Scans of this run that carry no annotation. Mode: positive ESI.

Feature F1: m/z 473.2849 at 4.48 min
strong (>30%): 285.2305
medium (5-30%): 88.0120 95.0604 98.9585 109.0747 154.9902 173.0018 211.1875 286.2360 298.2270

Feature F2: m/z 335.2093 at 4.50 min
strong (>30%): 335.2086
medium (5-30%): 119.0625 207.0816 333.1943
weak (<5%): 79.0267 91.0279 131.0638 145.0791 163.0930 317.2006

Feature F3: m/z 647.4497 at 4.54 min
strong (>30%): 331.1782 335.2094
medium (5-30%): 332.1817 333.1916 336.2121 337.2230 337.2642 437.1890
weak (<5%): 334.1956 645.3518

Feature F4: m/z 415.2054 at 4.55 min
strong (>30%): 119.0616
medium (5-30%): 91.0275 107.0607 120.0649 135.0582
weak (<5%): 133.0427

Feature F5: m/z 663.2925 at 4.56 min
strong (>30%): 337.2639
medium (5-30%): 154.9894 229.0318 234.9624 338.2680
weak (<5%): 173.0016 211.0189 290.9926 339.2701 437.1907

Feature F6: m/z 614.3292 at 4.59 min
strong (>30%): 188.0731 311.2475 337.2645 530.2869
medium (5-30%): 140.0490 152.0499 220.0225 283.0056 312.2514 512.2711

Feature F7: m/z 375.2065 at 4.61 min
strong (>30%): 315.1816 375.2070
medium (5-30%): 93.0436 121.0760 220.1310 316.1842 357.2032 369.1856
weak (<5%): 135.0948 193.1036

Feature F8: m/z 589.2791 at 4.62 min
strong (>30%): 295.0482
medium (5-30%): 239.0556 267.0518 296.0516
weak (<5%): 240.0591 268.0556

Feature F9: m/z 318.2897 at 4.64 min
strong (>30%): 270.2667 282.2664 300.2780
medium (5-30%): 95.0590 252.2547 254.2703 256.2487 264.2545 283.2698 318.2886

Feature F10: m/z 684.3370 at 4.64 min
strong (>30%): 166.0302 196.0430 214.0546 337.2640
medium (5-30%): 120.0207 167.0335 232.0664 338.2671 473.1949 600.2912

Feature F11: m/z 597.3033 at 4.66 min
strong (>30%): 337.2640
medium (5-30%): 98.9582 154.9893 263.2231 338.2670
weak (<5%): 95.0593 109.0763 173.0018 261.0235 335.0636

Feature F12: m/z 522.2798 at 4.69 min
strong (>30%): 337.2641
medium (5-30%): 81.0423 95.0593 109.0770 338.2672
weak (<5%): 123.0937 133.0775 147.0954 263.2238 350.2599

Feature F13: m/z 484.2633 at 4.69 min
strong (>30%): 299.2468
medium (5-30%): 88.0121 95.0594 154.9889 173.0008 225.2060 300.2492 311.2486 312.2453 440.3084

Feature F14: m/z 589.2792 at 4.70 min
strong (>30%): 295.0480
medium (5-30%): 239.0551 267.0514 296.0525 586.3720 587.3792
weak (<5%): 240.0604 268.0570 326.2650 335.2085

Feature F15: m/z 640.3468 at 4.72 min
strong (>30%): 188.0738 337.2646 556.3014
medium (5-30%): 122.0362 140.0487 152.0495 220.0208 338.2672 538.2908 557.3046

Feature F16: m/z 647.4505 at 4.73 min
strong (>30%): 335.2089
medium (5-30%): 216.0751 331.1783 333.1958 336.2147 337.0947 337.2191 337.2603 455.1758 473.1975

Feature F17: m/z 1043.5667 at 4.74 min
strong (>30%): 337.2644 522.2797
medium (5-30%): 106.0249 154.9897 263.2236 338.2676 350.2596 417.2334 504.2692 523.2827

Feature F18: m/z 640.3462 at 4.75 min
strong (>30%): 188.0737 337.2643 556.3017
medium (5-30%): 122.0364 140.0487 220.0214 294.0616 338.2677 538.2904 557.3045

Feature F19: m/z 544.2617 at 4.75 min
strong (>30%): 337.2639 457.2272 473.1936
medium (5-30%): 120.9418 194.9851 207.9816 439.2179 458.2320 474.1957 544.2620

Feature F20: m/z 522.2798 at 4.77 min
strong (>30%): 184.0548 337.2643
medium (5-30%): 88.0123 98.9584 154.9899 173.0014 263.2233 338.2673 350.2597 519.2390

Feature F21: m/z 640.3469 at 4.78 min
strong (>30%): 333.1926 337.2649
medium (5-30%): 184.0526 188.0743 317.2009 334.1988 338.2681 349.2256 473.2028 556.3003

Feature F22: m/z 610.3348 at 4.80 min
strong (>30%): 158.0604 174.0571 337.2641
medium (5-30%): 114.0304 122.0362 140.0476 176.0723 338.2678 538.2898 556.3015

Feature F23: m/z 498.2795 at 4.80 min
strong (>30%): 313.2625 457.2273
medium (5-30%): 236.1348 257.2334 314.2651 337.2634 439.2161 458.2328 495.2769 496.3548

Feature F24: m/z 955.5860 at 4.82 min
strong (>30%): 337.2644 478.2885
medium (5-30%): 338.2677 460.2774 461.2811 479.2917
weak (<5%): 216.0468 306.2683 417.2345 480.2940

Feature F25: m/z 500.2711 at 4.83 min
strong (>30%): 457.2274 473.1926
medium (5-30%): 194.9848 337.2638 338.2681 439.2157 455.1830 458.2311 474.1955 500.2704

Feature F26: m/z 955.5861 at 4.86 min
strong (>30%): 184.0540 313.2625 520.3365 521.3399
medium (5-30%): 104.0808 337.2650 393.2346 480.2698 498.2815 542.3206

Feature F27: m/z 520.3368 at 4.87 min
strong (>30%): 184.0548
medium (5-30%): 86.0693 104.0816 124.9765 185.0581 337.2639 520.3367
weak (<5%): 502.3257

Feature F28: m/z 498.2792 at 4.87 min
strong (>30%): 313.2629
medium (5-30%): 88.0123 98.9583 154.9894 173.0016 236.1338 314.2665 326.2590 496.3596
weak (<5%): 239.2217

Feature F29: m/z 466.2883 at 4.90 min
strong (>30%): 325.2633
medium (5-30%): 294.2667 326.2664
weak (<5%): 295.2713 463.2768

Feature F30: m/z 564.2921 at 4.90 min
strong (>30%): 130.0268
medium (5-30%): 84.0166 130.0633 131.0299 337.2644
weak (<5%): 338.2676

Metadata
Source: Scutiger ellisii
Acquired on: impact HD
Material: mushroom fruiting body tissue
Extract: methanol
Setting: wild collected, mushroom festival, rural
Study: Mount Pisgah Mushrooms 2019 Samples
Tags: Mushrooms, Mount Pisgah
